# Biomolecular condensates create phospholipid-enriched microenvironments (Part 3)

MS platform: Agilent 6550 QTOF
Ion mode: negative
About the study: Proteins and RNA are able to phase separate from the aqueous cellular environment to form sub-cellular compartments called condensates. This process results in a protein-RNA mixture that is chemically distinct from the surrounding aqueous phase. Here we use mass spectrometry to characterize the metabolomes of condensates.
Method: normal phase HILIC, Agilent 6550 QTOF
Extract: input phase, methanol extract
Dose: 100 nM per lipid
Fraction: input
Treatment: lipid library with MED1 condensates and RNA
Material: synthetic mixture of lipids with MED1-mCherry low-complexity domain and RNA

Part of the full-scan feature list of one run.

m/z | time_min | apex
919.229 | 1.59 | 3.9e4
621.130 | 1.59 | 3.4e4
440.026 | 1.59 | 3.2e4
452.275 | 1.59 | 2.9e4
658.065 | 1.59 | 2.7e4
367.987 | 1.59 | 2.6e4
328.023 | 1.59 | 2.2e4
273.096 | 1.59 | 2.2e4
276.998 | 1.59 | 1.9e4
416.257 | 1.59 | 1.9e4
316.040 | 1.59 | 1.8e4
356.036 | 1.59 | 1.8e4
777.372 | 1.59 | 1.7e4
206.013 | 1.59 | 1.7e4
353.137 | 1.59 | 1.5e4
307.095 | 1.59 | 1.5e4
358.021 | 1.59 | 1.4e4
309.022 | 1.60 | 4.3e4
627.137 | 1.60 | 3.7e4
424.985 | 1.60 | 3.2e4
314.066 | 1.60 | 3.1e4
235.003 | 1.60 | 2.8e4
335.044 | 1.62 | 3.5e4
328.168 | 1.62 | 3.5e4
378.012 | 1.62 | 3.4e4
594.006 | 1.62 | 3.3e4
424.300 | 1.62 | 2.7e4
596.005 | 1.62 | 2.4e4
383.009 | 1.62 | 2.3e4
380.010 | 1.62 | 1.9e4
183.034 | 1.62 | 1.9e4
692.400 | 1.62 | 1.8e4
197.013 | 1.62 | 1.7e4
330.165 | 1.62 | 1.7e4
693.397 | 1.62 | 1.6e4
181.016 | 1.62 | 1.6e4
469.025 | 1.64 | 3.8e4
213.008 | 1.64 | 3.8e4
282.040 | 1.64 | 3.6e4
366.994 | 1.64 | 3.5e4
446.003 | 1.64 | 3.3e4
340.045 | 1.64 | 3.3e4
267.017 | 1.64 | 2.6e4
298.033 | 1.64 | 1.9e4
248.024 | 1.64 | 1.8e4
217.072 | 1.66 | 2.2e4
376.996 | 1.66 | 1.8e4
500.994 | 1.67 | 3.9e4
198.993 | 1.67 | 2.7e4
233.078 | 1.74 | 4.2e4
319.115 | 1.82 | 2.9e4
252.942 | 1.84 | 3.9e4
257.925 | 1.85 | 3.6e4
756.057 | 1.85 | 2.6e4
261.073 | 1.87 | 3.1e4
198.992 | 1.87 | 2.7e4
302.027 | 1.92 | 2.6e4
213.009 | 1.92 | 2.5e4
203.057 | 1.94 | 3.6e4
197.014 | 1.94 | 3.5e4
263.012 | 1.94 | 3.2e4
252.016 | 1.95 | 4.0e4
253.145 | 1.95 | 2.7e4
155.866 | 1.95 | 2.5e4
96.960 | 1.97 | 4.4e4
282.040 | 1.97 | 4.1e4
153.869 | 1.97 | 3.7e4
132.954 | 1.97 | 3.5e4
245.103 | 1.97 | 2.9e4
340.046 | 1.97 | 2.9e4
358.051 | 1.97 | 2.7e4
217.072 | 1.97 | 2.6e4
267.018 | 1.97 | 2.6e4
184.020 | 1.99 | 3.0e4
391.009 | 1.99 | 2.5e4
235.003 | 1.99 | 2.4e4
329.154 | 2.00 | 3.8e4
68.996 | 2.00 | 2.7e4
144.992 | 2.00 | 2.3e4
692.401 | 2.02 | 3.3e4
201.077 | 2.02 | 3.3e4
296.063 | 2.02 | 3.2e4
328.169 | 2.02 | 3.2e4
358.056 | 2.02 | 2.6e4
222.950 | 2.02 | 2.5e4
194.906 | 2.04 | 3.1e4
346.159 | 2.04 | 2.9e4
276.932 | 2.05 | 3.3e4
337.898 | 2.05 | 2.4e4
257.925 | 2.05 | 2.2e4
335.902 | 2.05 | 2.1e4
218.964 | 2.05 | 2.1e4
329.922 | 2.07 | 3.8e4
252.942 | 2.08 | 3.2e4
200.970 | 2.12 | 2.2e4
325.042 | 2.12 | 1.8e4
673.111 | 2.15 | 4.2e4
281.036 | 2.15 | 2.5e4
693.397 | 2.18 | 3.0e4
96.923 | 2.18 | 2.5e4
314.068 | 2.22 | 2.2e4
270.171 | 2.23 | 2.3e4
321.968 | 2.23 | 1.8e4
809.561 | 2.25 | 2.8e4
178.842 | 2.28 | 2.5e4
390.187 | 2.30 | 2.8e4
170.993 | 2.32 | 2.8e4
389.193 | 2.32 | 2.0e4
89.970 | 2.32 | 2.0e4
314.063 | 2.32 | 1.7e4
218.942 | 2.33 | 2.8e4
193.980 | 2.33 | 2.0e4
140.977 | 2.37 | 4.4e4
276.015 | 2.37 | 2.0e4
220.939 | 2.37 | 1.8e4
195.977 | 2.38 | 2.6e4
168.935 | 2.38 | 2.4e4
405.064 | 2.38 | 2.3e4
369.008 | 2.40 | 2.1e4
256.058 | 2.40 | 1.9e4
82.962 | 2.42 | 4.2e4
138.924 | 2.42 | 3.3e4
214.145 | 2.42 | 2.9e4
116.929 | 2.42 | 1.7e4
411.035 | 2.42 | 1.6e4
261.136 | 2.43 | 2.0e4
433.219 | 2.43 | 2.0e4
72.944 | 2.43 | 1.8e4
222.954 | 2.43 | 1.6e4
212.034 | 2.45 | 3.5e4
207.062 | 2.45 | 2.8e4
369.060 | 2.45 | 1.7e4
388.018 | 2.48 | 2.2e4
204.996 | 2.48 | 2.2e4
413.978 | 2.50 | 4.0e4
415.975 | 2.50 | 2.3e4
315.166 | 2.53 | 3.6e4
210.044 | 2.53 | 2.8e4
278.138 | 2.55 | 3.7e4
534.003 | 2.55 | 3.4e4
87.973 | 2.55 | 2.9e4
70.946 | 2.55 | 2.6e4
307.031 | 2.55 | 1.6e4
184.038 | 2.56 | 2.6e4
536.002 | 2.56 | 2.1e4
177.041 | 2.56 | 1.5e4
137.998 | 2.56 | 1.4e4
208.030 | 2.58 | 1.8e4
512.186 | 2.60 | 2.3e4
204.051 | 2.60 | 2.0e4
535.123 | 2.60 | 1.6e4
595.052 | 2.61 | 4.0e4
514.057 | 2.61 | 3.6e4
234.065 | 2.61 | 1.8e4
800.094 | 2.65 | 4.4e4
259.096 | 2.65 | 2.5e4
469.136 | 2.66 | 3.8e4
356.009 | 2.66 | 2.3e4
375.979 | 2.66 | 2.2e4
193.052 | 2.68 | 4.3e4
340.003 | 2.68 | 4.0e4
427.031 | 2.68 | 3.0e4
421.061 | 2.68 | 2.5e4
392.032 | 2.70 | 4.2e4
665.354 | 2.70 | 3.1e4
285.002 | 2.71 | 4.0e4
171.043 | 2.71 | 3.4e4
235.004 | 2.73 | 4.1e4
170.992 | 2.73 | 2.7e4
637.089 | 2.76 | 4.2e4
636.087 | 2.76 | 3.9e4
389.049 | 2.76 | 2.8e4
356.036 | 2.78 | 3.0e4
658.064 | 2.78 | 2.7e4
919.227 | 2.80 | 2.9e4
607.143 | 2.80 | 2.6e4
621.128 | 2.81 | 2.7e4
132.954 | 2.83 | 2.9e4
252.015 | 2.85 | 3.3e4
267.014 | 2.85 | 3.0e4
282.038 | 2.88 | 3.2e4
213.011 | 2.93 | 3.0e4
158.939 | 2.93 | 2.7e4
316.042 | 2.96 | 2.9e4
190.033 | 2.96 | 2.3e4
414.080 | 2.98 | 4.3e4
80.965 | 2.98 | 3.6e4
168.989 | 3.00 | 2.6e4
483.039 | 3.00 | 2.5e4
100.004 | 3.03 | 2.9e4
249.978 | 3.09 | 3.6e4
393.011 | 3.11 | 4.2e4
389.014 | 3.11 | 3.4e4
130.993 | 3.11 | 3.0e4
335.047 | 3.14 | 3.1e4
621.129 | 3.16 | 2.6e4
118.993 | 3.21 | 3.3e4
227.201 | 3.23 | 2.7e4
168.987 | 3.29 | 3.6e4
72.993 | 3.29 | 3.4e4
